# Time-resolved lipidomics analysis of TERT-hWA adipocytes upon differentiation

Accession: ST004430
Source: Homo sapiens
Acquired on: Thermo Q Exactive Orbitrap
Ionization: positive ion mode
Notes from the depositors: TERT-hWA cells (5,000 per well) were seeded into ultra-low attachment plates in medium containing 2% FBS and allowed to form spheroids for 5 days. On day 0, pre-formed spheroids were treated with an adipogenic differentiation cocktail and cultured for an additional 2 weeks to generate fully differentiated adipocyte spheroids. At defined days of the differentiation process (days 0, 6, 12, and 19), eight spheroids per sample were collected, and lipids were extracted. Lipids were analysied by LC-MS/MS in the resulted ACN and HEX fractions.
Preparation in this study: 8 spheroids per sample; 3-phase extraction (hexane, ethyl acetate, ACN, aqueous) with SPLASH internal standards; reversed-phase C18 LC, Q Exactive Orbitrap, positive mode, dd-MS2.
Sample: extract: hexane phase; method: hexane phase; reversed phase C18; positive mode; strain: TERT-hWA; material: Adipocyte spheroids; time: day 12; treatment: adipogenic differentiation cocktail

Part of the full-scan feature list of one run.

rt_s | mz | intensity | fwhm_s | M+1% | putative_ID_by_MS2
720 | 750.5460 | 2.1e6 | 14 | 55 |
720 | 612.5569 | 1.2e6 | 11 | 43 |
720 | 549.4877 | 4.0e5 | 14 | 37 | C35H66O5 [M+H-H2O]+
722 | 605.4549 | 1.8e6 | 16 | 37 |
722 | 436.3428 | 1.4e6 | 373 | 29 | C26H46NO4+
722 | 563.4655 | 7.5e5 | 14 | 31 |
722 | 679.4317 | 7.3e5 | 14 | 47 |
722 | 724.4893 | 6.5e5 | 14 | 49 |
731 | 324.2173 | 7.1e5 | 376 | - | C18H30NO4+
744 | 624.2372 | 3.6e6 | 13 | 60 |
747 | 652.5519 | 1.8e7 | 13 | 44 |
747 | 657.5069 | 1.1e7 | 13 | 44 |
747 | 680.5827 | 5.6e6 | 13 | 46 |
747 | 673.4807 | 3.6e6 | 13 | 42 |
755 | 764.6404 | 4.7e5 | 24 | 52 | C46H86NO7+
755 | 769.5958 | 4.5e5 | 24 | 50 |
758 | 626.5363 | 1.0e7 | 22 | 41 |
758 | 631.4915 | 5.6e6 | 22 | 41 |
758 | 654.5658 | 3.6e6 | 24 | 43 |
758 | 610.5407 | 3.3e6 | 14 | 38 |
758 | 605.5854 | 2.6e6 | 14 | 40 |
758 | 647.4655 | 1.9e6 | 22 | 42 |
760 | 743.5802 | 1.9e6 | 22 | 50 |
760 | 738.6249 | 1.9e6 | 24 | 49 |
760 | 766.6558 | 5.6e5 | 22 | 54 |
760 | 759.5546 | 5.4e5 | 19 | 46 |
763 | 358.2016 | 5.2e5 | 376 | - |
766 | 770.5425 | 5.0e5 | 16 | 53 |
766 | 775.4980 | 4.3e5 | 13 | 44 |
774 | 548.5045 | 1.5e8 | 13 | 38 |
774 | 576.5352 | 2.3e7 | 16 | 40 |
774 | 553.4591 | 6.6e6 | 19 | 37 |
774 | 475.4151 | 5.2e6 | 13 | 32 |
774 | 744.5269 | 5.7e5 | 16 | 56 |
776 | 569.4333 | 1.4e7 | 22 | 40 |
776 | 531.4781 | 2.4e6 | 16 | 44 |
776 | 562.5198 | 1.3e6 | 16 | 34 |
776 | 419.3521 | 1.2e6 | 13 | 34 | C27H47O3+
776 | 548.4703 | 6.5e5 | 16 | 40 |
776 | 492.4413 | 4.2e5 | 16 | 33 | C31H58NO3+
776 | 407.2948 | 3.9e5 | 11 | 23 |
779 | 488.8733 | 4.7e5 | 698 | - |
785 | 758.2222 | 1.4e7 | 13 | 74 |
790 | 414.2702 | 4.7e5 | 188 | 14 |
795 | 643.5280 | 7.7e5 | 16 | 46 |
795 | 638.5727 | 6.4e5 | 19 | 45 | C39H76NO5+
798 | 587.5494 | 4.1e6 | 16 | 39 |
798 | 610.6255 | 2.7e6 | 16 | 42 |
801 | 565.5677 | 8.3e6 | 16 | 40 |
801 | 666.6882 | 5.0e5 | 16 | 46 |
803 | 617.5125 | 2.8e6 | 13 | 42 | C37H70NaO5+
803 | 612.5572 | 1.9e6 | 13 | 42 | DG 34:1, C37H70O5 [M+NH4]+
803 | 633.4863 | 5.9e5 | 16 | 41 |
809 | 813.6590 | 5.4e5 | 16 | 53 |
809 | 808.7036 | 4.6e5 | 16 | 54 |
814 | 591.4969 | 1.1e6 | 16 | 39 |
814 | 586.5416 | 4.9e5 | 16 | - |
817 | 680.5833 | 6.7e6 | 29 | 47 | TG 38:2, C41H74O6 [M+NH4]+
817 | 685.5385 | 4.7e6 | 27 | 47 |
817 | 708.6143 | 1.8e6 | 29 | 48 |
817 | 701.5124 | 1.6e6 | 24 | 44 |
819 | 698.2558 | 5.2e6 | 16 | 66 |
833 | 771.6114 | 7.6e5 | 24 | 56 |
833 | 706.5988 | 5.5e5 | 27 | 43 | TG 40:3, C43H76O6 [M+NH4]+
835 | 766.6560 | 1.1e6 | 21 | 55 |
838 | 654.5677 | 9.8e7 | 13 | 43 | TG 36:1, C39H72O6 [M+NH4]+
838 | 659.5222 | 3.2e7 | 16 | 43 |
838 | 682.5979 | 2.3e7 | 16 | 45 |
838 | 675.4961 | 8.9e6 | 16 | 42 |
838 | 668.5822 | 1.4e6 | 16 | 44 |
838 | 738.6609 | 9.7e5 | 13 | 50 | C45H88NO6+
838 | 381.2997 | 7.9e5 | 13 | 25 | C23H41O4+
838 | 696.6136 | 5.9e5 | 16 | 37 |
838 | 710.6283 | 5.9e5 | 16 | 50 |
838 | 724.6453 | 5.7e5 | 13 | 52 | C44H86NO6+
838 | 727.5075 | 5.4e5 | 16 | 56 |
838 | 808.7030 | 4.8e5 | 27 | 51 |
838 | 383.3154 | 4.4e5 | 11 | 25 |
841 | 649.4828 | 5.7e5 | 11 | - |
841 | 740.6398 | 5.4e5 | 22 | 52 |
843 | 628.5519 | 5.3e6 | 16 | 40 | C37H70O6 [M+NH4]+
843 | 633.5074 | 2.1e6 | 16 | 40 | C37H70O6 [M+Na]+
843 | 745.5950 | 4.7e5 | 22 | 48 |
852 | 647.4599 | 3.6e7 | 13 | 47 |
852 | 832.2413 | 8.9e6 | 11 | 78 |
852 | 772.5586 | 4.2e6 | 13 | 52 |
852 | 777.5139 | 2.6e6 | 13 | 48 |
852 | 793.4870 | 1.2e6 | 13 | 44 |
852 | 800.5900 | 8.1e5 | 13 | 52 |
854 | 429.2410 | 4.3e5 | 56 | 27 |
857 | 780.5937 | 8.3e5 | 14 | 54 |
857 | 808.6247 | 4.6e5 | 11 | 60 |
857 | 785.5487 | 4.1e5 | 16 | 57 |
859 | 569.4342 | 9.2e5 | 56 | 36 |
865 | 868.5893 | 4.9e5 | 14 | 60 |
868 | 673.5390 | 5.0e5 | 21 | 47 |
868 | 802.6065 | 4.9e5 | 16 | 49 |
868 | 807.5619 | 4.5e5 | 14 | 53 |
873 | 778.5784 | 3.1e6 | 13 | 57 |
873 | 806.6098 | 1.3e6 | 13 | 60 |
873 | 783.5336 | 9.3e5 | 13 | 65 |
873 | 799.5077 | 5.8e5 | 13 | 62 |
876 | 841.6901 | 2.8e6 | 16 | 55 |
876 | 836.7349 | 2.5e6 | 16 | 55 |
878 | 857.6638 | 5.8e5 | 16 | 62 |
886 | 708.6144 | 3.5e6 | 43 | 50 | TG 40:2, C43H78O6 [M+NH4]+
886 | 713.5700 | 2.6e6 | 24 | 48 |
886 | 772.2751 | 2.4e6 | 13 | 75 |
886 | 839.6746 | 9.8e5 | 54 | 52 |
886 | 834.7194 | 9.0e5 | 62 | 59 |
886 | 729.5440 | 8.2e5 | 24 | 44 |
886 | 815.6747 | 7.5e5 | 24 | 55 |
886 | 810.7191 | 6.2e5 | 24 | 59 |
886 | 737.6490 | 4.1e5 | 40 | - |
892 | 593.5989 | 1.7e6 | 21 | 41 |
892 | 615.5810 | 7.3e5 | 16 | 39 |
892 | 638.6570 | 4.6e5 | 19 | 45 |
894 | 865.6903 | 4.8e5 | 51 | 58 |
894 | 860.7347 | 4.7e5 | 51 | 60 |
897 | 755.5613 | 5.6e5 | 13 | 48 |
900 | 734.6299 | 3.3e6 | 16 | 49 | TG 42:3, C45H80O6 [M+NH4]+
900 | 739.5853 | 1.8e6 | 16 | 51 | C45H80O6 [M+Na]+
900 | 762.6611 | 6.3e5 | 16 | 57 |
902 | 682.5992 | 4.3e7 | 24 | 45 | TG 38:1, C41H76O6 [M+NH4]+
902 | 687.5540 | 1.8e7 | 24 | 45 | C41H76O6 [M+Na]+
902 | 710.6295 | 9.5e6 | 24 | 48 |
902 | 703.5278 | 4.8e6 | 24 | 47 |
902 | 766.6921 | 4.9e5 | 24 | 50 |
910 | 906.2601 | 6.5e6 | 13 | 83 |
916 | 760.6459 | 6.4e5 | 16 | 54 | TG 44:4, C47H82O6 [M+NH4]+
921 | 722.6304 | 6.3e5 | 16 | 50 | TG 41:2, C44H80O6 [M+NH4]+
921 | 727.5857 | 4.1e5 | 13 | 47 | C44H80NaO6+
927 | 656.5837 | 6.4e6 | 14 | 44 | TG 36:0, C39H74O6 [M+NH4]+
927 | 661.5390 | 3.3e6 | 14 | 42 | C39H74NaO6+
927 | 677.5131 | 9.4e5 | 14 | 44 |
929 | 800.5906 | 7.9e5 | 14 | 53 |
929 | 805.5458 | 5.4e5 | 16 | 48 |
935 | 696.6150 | 1.4e6 | 19 | 47 | TG 39:1, C42H78O6 [M+NH4]+
935 | 701.5702 | 9.3e5 | 19 | 45 |
943 | 751.6250 | 1.6e6 | 13 | 58 |
943 | 773.6066 | 7.2e5 | 13 | 55 |
943 | 796.6827 | 5.7e5 | 13 | 58 |
948 | 869.7212 | 3.8e6 | 24 | 56 | C53H98NaO7+
948 | 864.7660 | 3.4e6 | 24 | 59 |
948 | 885.6952 | 6.9e5 | 21 | 57 |
948 | 846.2940 | 6.2e5 | 13 | 83 |
953 | 843.7057 | 4.1e6 | 16 | 57 |
953 | 838.7506 | 3.8e6 | 16 | 58 |
953 | 859.6798 | 7.6e5 | 16 | 56 |
959 | 767.6167 | 4.0e6 | 24 | 51 |
959 | 783.5917 | 1.2e6 | 24 | 51 |
959 | 790.6924 | 1.1e6 | 27 | 50 |
959 | 888.7659 | 4.1e5 | 88 | 60 |
964 | 980.2792 | 4.9e6 | 13 | 97 |
967 | 762.6614 | 6.2e6 | 24 | 53 | TG 44:3, C47H84O6 [M+NH4]+
967 | 862.7505 | 2.0e6 | 43 | 59 |
967 | 867.7059 | 1.8e6 | 64 | 59 | C53H96NaO7+
967 | 836.7349 | 1.6e6 | 37 | 56 |
967 | 841.6903 | 1.4e6 | 37 | 60 |
969 | 710.6304 | 2.0e7 | 21 | 49 | TG 40:1, C43H80O6 [M+NH4]+
969 | 715.5855 | 9.4e6 | 21 | 47 | C43H80O6 [M+Na]+
969 | 738.6591 | 3.8e6 | 27 | 47 |
969 | 731.5594 | 2.3e6 | 21 | 48 |
975 | 788.6770 | 1.1e6 | 27 | 54 | TG 46:4, C49H86O6 [M+NH4]+
975 | 793.6327 | 5.8e5 | 29 | - | C49H86O6 [M+Na]+
980 | 736.6460 | 1.4e7 | 13 | 50 |
980 | 741.6010 | 6.9e6 | 16 | 49 |
980 | 764.6758 | 2.5e6 | 16 | 52 |
980 | 757.5752 | 1.9e6 | 16 | 50 |
983 | 814.6932 | 4.5e5 | 51 | 48 | TG 48:5, C51H88O6 [M+NH4]+
988 | 684.6149 | 3.1e6 | 13 | 47 | TG 38:0, C41H78O6 [M+NH4]+
988 | 705.5445 | 4.3e5 | 16 | 46 |
991 | 689.5702 | 1.6e6 | 16 | 46 | C41H78O6 [M+Na]+
1001 | 724.6465 | 2.6e6 | 13 | 48 | TG 41:1, C44H82O6 [M+NH4]+
1001 | 729.6018 | 1.7e6 | 13 | 47 |
1001 | 745.5757 | 4.9e5 | 13 | 45 |
1001 | 752.6778 | 4.1e5 | 16 | 54 |
1004 | 413.2668 | 1.7e6 | 185 | - |
1004 | 335.1257 | 4.5e5 | 187 | - |
1009 | 892.7964 | 1.0e6 | 59 | 60 |
1009 | 897.7526 | 9.2e5 | 32 | 59 | C55H102NaO7+
1012 | 845.6641 | 4.5e5 | 16 | 62 |
1015 | 871.7360 | 2.2e6 | 19 | 51 |
1017 | 1054.2983 | 4.0e6 | 13 | 101 |
1017 | 931.6218 | 3.5e6 | 13 | 68 |
1017 | 954.6975 | 2.9e6 | 13 | 72 |
1017 | 866.7805 | 2.3e6 | 19 | 55 |
1017 | 947.5957 | 1.8e6 | 11 | 69 |
1017 | 750.6623 | 4.3e5 | 54 | 55 | C46H88NO6+
1020 | 926.6665 | 8.5e6 | 16 | 67 |
1020 | 894.8100 | 5.7e5 | 51 | 62 |
1023 | 795.6474 | 1.9e7 | 16 | 54 | C49H88O6 [M+Na]+
1023 | 811.6213 | 4.7e6 | 16 | 54 |
1023 | 804.7075 | 7.3e5 | 16 | 48 |
1023 | 838.7493 | 6.9e5 | 21 | 60 |
1025 | 790.6927 | 6.2e7 | 16 | 55 | TG 46:3, C49H88O6 [M+NH4]+
1025 | 818.7232 | 7.5e6 | 16 | 54 |
1025 | 840.7645 | 7.4e5 | 16 | 56 |
1025 | 874.7866 | 6.8e5 | 16 | 70 |
1025 | 845.7197 | 4.5e5 | 19 | 39 |
1025 | 863.6350 | 4.3e5 | 16 | 66 |
1025 | 860.7712 | 4.1e5 | 16 | 58 |
1028 | 890.7815 | 9.3e5 | 113 | 60 | C55H100O7 [M+NH4]+
1028 | 895.7370 | 6.4e5 | 70 | - |
1031 | 866.7236 | 1.6e6 | 16 | 56 | TG 52:7, C55H92O6 [M+NH4]+
1031 | 871.6790 | 5.6e5 | 16 | 59 |
1036 | 764.6772 | 3.0e7 | 27 | 51 |
1036 | 738.6617 | 1.2e7 | 16 | 49 | TG 42:1, C45H84O6 [M+NH4]+
1036 | 769.6323 | 1.1e7 | 30 | 52 | C47H86NaO6+
1036 | 743.6170 | 4.1e6 | 19 | 49 |
1036 | 785.6063 | 2.4e6 | 32 | 55 |
1036 | 759.5908 | 8.9e5 | 19 | 48 |
1036 | 794.7134 | 6.6e5 | 30 | 21 |
1039 | 816.7080 | 4.8e6 | 27 | 57 |
1039 | 840.7078 | 1.2e6 | 19 | 58 | C53H90O6 [M+NH4]+
1039 | 845.6637 | 5.1e5 | 16 | 59 |
1044 | 821.6634 | 2.1e6 | 32 | 54 |
1044 | 837.6393 | 5.9e5 | 32 | 53 |
1047 | 847.6797 | 1.3e6 | 43 | 56 |
1047 | 880.7181 | 9.2e5 | 14 | 71 |
1050 | 892.7399 | 2.7e6 | 13 | 62 | TG 54:8, C57H94O6 [M+NH4]+
1050 | 712.6460 | 2.2e6 | 16 | 47 | TG 40:0, C43H82O6 [M+NH4]+
1050 | 897.6952 | 1.4e6 | 13 | 64 |
1050 | 717.6013 | 8.7e5 | 16 | 51 | C43H82O6 [M+Na]+
1050 | 913.6693 | 6.3e5 | 13 | 59 |
1052 | 273.1675 | 5.8e5 | 424 | - |
1055 | 804.7087 | 1.3e6 | 19 | 58 | TG 47:3, C50H90O6 [M+NH4]+
1058 | 809.6641 | 7.2e5 | 21 | 58 |
1060 | 866.7245 | 1.7e6 | 19 | 60 | TG 52:7, C55H92O6 [M+NH4]+
1060 | 871.6799 | 1.2e6 | 19 | 64 |
1060 | 887.6530 | 4.8e5 | 16 | 62 |
1063 | 1128.3182 | 3.1e6 | 11 | 108 |
1063 | 778.6932 | 1.3e6 | 19 | 54 | TG 45:2, C48H88O6 [M+NH4]+
1063 | 783.6486 | 8.4e5 | 19 | 52 | C48H88O6 [M+Na]+
1063 | 352.8979 | 5.9e5 | 752 | - |
1063 | 420.8855 | 5.8e5 | 733 | - |
1066 | 301.1413 | 1.1e6 | 56 | 17 |
1068 | 752.6776 | 9.1e5 | 19 | 47 | TG 43:1, C46H86O6 [M+NH4]+
1068 | 757.6331 | 5.3e5 | 16 | 51 |
1074 | 894.7553 | 2.8e6 | 32 | 61 |
1074 | 899.7109 | 1.8e6 | 13 | 62 |
1074 | 915.6857 | 6.4e5 | 11 | 68 |
1077 | 873.6951 | 3.0e6 | 13 | 63 |
1077 | 889.6694 | 1.0e6 | 13 | 64 |
1077 | 863.6545 | 4.2e5 | 43 | - |
1085 | 823.6778 | 3.1e7 | 13 | 56 |
1085 | 846.7525 | 1.6e7 | 19 | 60 | C53H100NO6+
1085 | 839.6513 | 5.7e6 | 16 | 54 |
1085 | 842.7226 | 4.9e6 | 19 | 59 | TG 50:5, C53H92O6 [M+NH4]+
1085 | 832.7385 | 1.8e6 | 16 | 61 |
1085 | 888.8007 | 1.5e6 | 13 | 67 |
1085 | 860.7716 | 7.3e5 | 13 | 71 |
1085 | 866.7787 | 4.6e5 | 32 | 55 |
1087 | 818.7236 | 3.2e8 | 16 | 57 |
1087 | 902.8161 | 2.8e6 | 16 | 61 |
1087 | 547.4723 | 2.1e6 | 14 | 35 | C35H63O4+
1087 | 891.6667 | 1.6e6 | 16 | 55 |
1087 | 874.7862 | 1.2e6 | 16 | 52 |
1087 | 881.6341 | 5.0e5 | 16 | 70 |
1087 | 1027.6434 | 4.0e5 | 13 | 61 |
1093 | 982.7264 | 4.9e5 | 16 | 78 |
1095 | 822.7417 | 2.5e6 | 27 | 18 |
1095 | 792.6479 | 1.6e6 | 13 | 59 |
1095 | 865.6484 | 1.3e6 | 16 | 59 |
1095 | 792.6099 | 8.1e5 | 16 | - |
1095 | 897.7602 | 5.2e5 | 40 | - | C55H102NaO7+
1095 | 775.6822 | 4.2e5 | 16 | 49 | C49H90O6 [M+H]+
1098 | 792.7082 | 3.1e8 | 19 | 54 |
1098 | 797.6625 | 2.5e7 | 25 | 53 | C49H90O6 [M+Na]+
1098 | 813.6366 | 4.1e6 | 27 | 54 |
1098 | 876.8008 | 2.5e6 | 22 | 56 |
1098 | 521.4568 | 1.3e6 | 19 | 42 | C33H62O5 [M+H-H2O]+
1098 | 862.7848 | 1.3e6 | 22 | 64 |
1098 | 519.4409 | 9.9e5 | 16 | 33 | C33H59O4+
1098 | 549.4876 | 8.0e5 | 16 | 40 |
1098 | 933.6367 | 4.7e5 | 16 | 39 |
1098 | 855.6199 | 4.6e5 | 19 | 59 |
1101 | 766.6926 | 5.2e7 | 19 | 51 | TG 44:1, C47H88O6 [M+NH4]+
1101 | 844.7382 | 2.5e7 | 30 | 59 | TG 50:4, C53H94O6 [M+NH4]+
1101 | 868.7382 | 9.8e6 | 13 | 59 |
1101 | 850.7838 | 6.2e5 | 19 | 47 |
1103 | 771.6478 | 6.0e6 | 22 | 51 | C47H88O6 [M+Na]+
1103 | 873.6939 | 1.2e6 | 19 | 57 |
1103 | 354.2853 | 6.3e5 | 668 | - | C17H40NO6+
1106 | 787.6221 | 1.0e6 | 22 | 51 |
1109 | 740.6766 | 3.2e6 | 16 | 52 |
1109 | 745.6322 | 5.6e5 | 19 | 59 |
1112 | 920.7697 | 2.1e6 | 16 | 69 |
1112 | 925.7251 | 6.0e5 | 14 | 68 |
1117 | 832.7389 | 6.5e6 | 16 | 56 | TG 49:3, C52H94O6 [M+NH4]+
1117 | 849.6938 | 4.2e6 | 43 | 59 | C53H94NaO6+
1117 | 865.6685 | 1.1e6 | 32 | 53 |
1120 | 837.6942 | 1.9e6 | 19 | 56 |
1120 | 853.6680 | 4.1e5 | 19 | 60 |
1122 | 894.7543 | 1.4e7 | 14 | 64 | TG 54:7, C57H96O6 [M+NH4]+
1122 | 899.7095 | 4.7e6 | 16 | 65 | C57H96O6 [M+Na]+
1122 | 915.6834 | 1.6e6 | 16 | 63 |
1125 | 806.7237 | 8.5e6 | 16 | 57 | TG 47:2, C50H92O6 [M+NH4]+
1128 | 811.6790 | 3.1e6 | 16 | 58 | C50H92O6 [M+Na]+
1128 | 827.6531 | 7.1e5 | 16 | 55 | C50H92KO6+
1128 | 294.9392 | 6.6e5 | 575 | - |
1131 | 891.6835 | 6.2e5 | 40 | - |
1131 | 352.8974 | 6.1e5 | 43 | - |
1131 | 420.8850 | 5.4e5 | 46 | - |
1133 | 780.7083 | 1.5e6 | 19 | 55 | TG 45:1, C48H90O6 [M+NH4]+
1133 | 1072.7396 | 1.3e6 | 16 | 83 |
1133 | 413.2663 | 1.3e6 | 32 | 25 |
1133 | 301.1410 | 8.5e5 | 38 | 17 |
1133 | 858.7539 | 8.4e5 | 35 | 58 | TG 51:4, C54H96O6 [M+NH4]+
1133 | 785.6633 | 6.3e5 | 16 | 53 |
1133 | 566.8895 | 4.0e5 | 607 | - |
1136 | 922.7848 | 2.6e6 | 46 | 62 | TG 56:7, C59H100O6 [M+NH4]+
1136 | 362.9262 | 1.2e6 | 57 | 6 |
1136 | 927.7409 | 1.1e6 | 13 | 63 | C59H100O6 [M+Na]+
1136 | 430.9138 | 9.9e5 | 54 | - |
1136 | 498.9015 | 6.4e5 | 54 | 9 |
1136 | 436.3422 | 6.2e5 | 40 | 28 |
1136 | 488.8726 | 4.2e5 | 40 | - |
1139 | 917.6995 | 9.5e5 | 16 | 61 |
1141 | 901.7250 | 3.5e6 | 16 | 62 |
1141 | 925.8020 | 7.4e5 | 19 | 38 |
1141 | 884.7715 | 4.4e5 | 54 | 69 | TG 53:5, C56H98O6 [M+NH4]+
1144 | 896.7691 | 2.4e7 | 13 | 66 |
1144 | 867.6824 | 4.1e6 | 19 | 58 |
1144 | 875.7095 | 2.5e6 | 32 | 61 |
1147 | 851.7087 | 2.6e7 | 16 | 57 | C53H96O6 [M+Na]+
1147 | 870.7533 | 2.6e7 | 16 | 59 |
1147 | 874.7838 | 1.2e7 | 16 | 59 |
1147 | 930.8476 | 2.4e6 | 16 | 69 |
1147 | 919.6964 | 1.6e6 | 16 | 51 |
1147 | 846.8223 | 1.5e6 | 11 | - |
1147 | 916.8329 | 1.4e6 | 16 | 60 |
1147 | 860.7678 | 1.3e6 | 16 | - |
1147 | 902.8158 | 1.1e6 | 16 | 65 | C57H108NO6+
1147 | 846.8637 | 7.9e5 | 11 | - |
1147 | 888.8019 | 7.1e5 | 16 | 57 |
1147 | 909.6677 | 5.1e5 | 13 | 70 |
1149 | 846.7545 | 3.3e8 | 16 | 59 | TG 50:3, C53H96O6 [M+NH4]+
1149 | 575.5033 | 1.3e6 | 16 | 44 |
1149 | 1130.8177 | 5.1e5 | 13 | 87 |
1149 | 987.6809 | 4.2e5 | 11 | 62 |
1157 | 820.6768 | 6.9e6 | 13 | 58 |
1157 | 549.4882 | 6.0e6 | 19 | 35 | C35H66O5 [M+H-H2O]+
1157 | 841.6673 | 4.3e6 | 30 | 55 |
1157 | 904.8314 | 4.1e6 | 21 | 65 |
1157 | 547.4723 | 3.5e6 | 16 | 38 | C35H63O4+
1157 | 820.6357 | 2.4e6 | 16 | 63 |
1157 | 890.8183 | 2.1e6 | 21 | 62 |
1157 | 877.8033 | 1.3e6 | 24 | - |
1157 | 803.7121 | 1.1e6 | 16 | 70 | C51H94O6 [M+H]+
1157 | 821.6157 | 6.6e5 | 21 | - |
1157 | 925.7878 | 4.9e5 | 13 | - |
1157 | 1029.6596 | 4.8e5 | 24 | 54 |
1160 | 820.7396 | 9.3e8 | 16 | 56 | TG 48:2, C51H94O6 [M+NH4]+
1160 | 825.6931 | 3.2e7 | 24 | 55 | C51H94O6 [M+Na]+
1160 | 893.6802 | 3.4e6 | 19 | 50 |
1160 | 883.6549 | 6.8e5 | 21 | 66 |
1160 | 961.6629 | 5.6e5 | 19 | 83 |
1160 | 350.3268 | 4.0e5 | 1127 | - | C19H44NO4+
1163 | 821.8069 | 1.7e6 | 24 | - |
1165 | 872.7689 | 2.0e7 | 43 | 61 |
1165 | 794.8018 | 1.2e6 | 16 | 65 |
1165 | 794.7848 | 8.5e5 | 22 | - |
1165 | 523.4729 | 7.9e5 | 19 | 38 |
1165 | 851.7807 | 7.0e5 | 32 | - |
1168 | 794.7242 | 2.2e8 | 16 | 55 |
1168 | 521.4567 | 1.6e6 | 22 | 37 | C33H62O5 [M+H-H2O]+
1168 | 878.8168 | 1.5e6 | 21 | 59 |
1168 | 795.6664 | 6.4e5 | 11 | - |
1171 | 799.6790 | 1.2e7 | 22 | 53 |
1171 | 864.8021 | 7.9e5 | 21 | 54 |
1171 | 846.8385 | 5.0e5 | 19 | - |
1173 | 815.6535 | 1.5e6 | 24 | 53 |
1173 | 948.8021 | 5.8e5 | 46 | 67 |
1176 | 768.7083 | 1.6e7 | 16 | 53 |
1179 | 860.7694 | 6.9e6 | 19 | 60 | TG 51:3, C54H98O6 [M+NH4]+
1179 | 773.6641 | 1.6e6 | 16 | 49 |
1179 | 931.8516 | 4.2e5 | 22 | - |
1181 | 867.6835 | 1.5e6 | 32 | - |
1184 | 922.7854 | 4.3e6 | 16 | 62 |
1184 | 865.7248 | 9.2e5 | 30 | 63 |
1184 | 927.7405 | 7.9e5 | 13 | 63 |
1190 | 834.7544 | 2.0e7 | 19 | 59 | TG 49:2, C52H96O6 [M+NH4]+
1190 | 898.7851 | 1.2e7 | 19 | 63 |
1190 | 839.7095 | 4.4e6 | 16 | 58 |
1190 | 903.7405 | 2.6e6 | 16 | 59 |
1190 | 862.7814 | 1.8e6 | 30 | 51 |
1190 | 855.6840 | 8.8e5 | 16 | 54 |
1192 | 919.7154 | 7.0e5 | 13 | 60 |
1195 | 362.9261 | 1.1e6 | 43 | - |
1195 | 413.2661 | 9.0e5 | 29 | 27 |
1195 | 950.8154 | 8.5e5 | 24 | 69 | TG 58:7, C61H104O6 [M+NH4]+
1195 | 301.1409 | 6.8e5 | 29 | 17 |
1195 | 352.8973 | 5.4e5 | 40 | - |
1195 | 901.7260 | 5.1e5 | 16 | 70 | C57H98O6 [M+Na]+
1195 | 488.8725 | 4.2e5 | 40 | - |
1195 | 797.6646 | 4.1e5 | 35 | 57 |
1198 | 877.7255 | 2.9e6 | 32 | 62 |
1198 | 813.6945 | 1.8e6 | 13 | 57 |
1198 | 430.9138 | 9.7e5 | 46 | - |
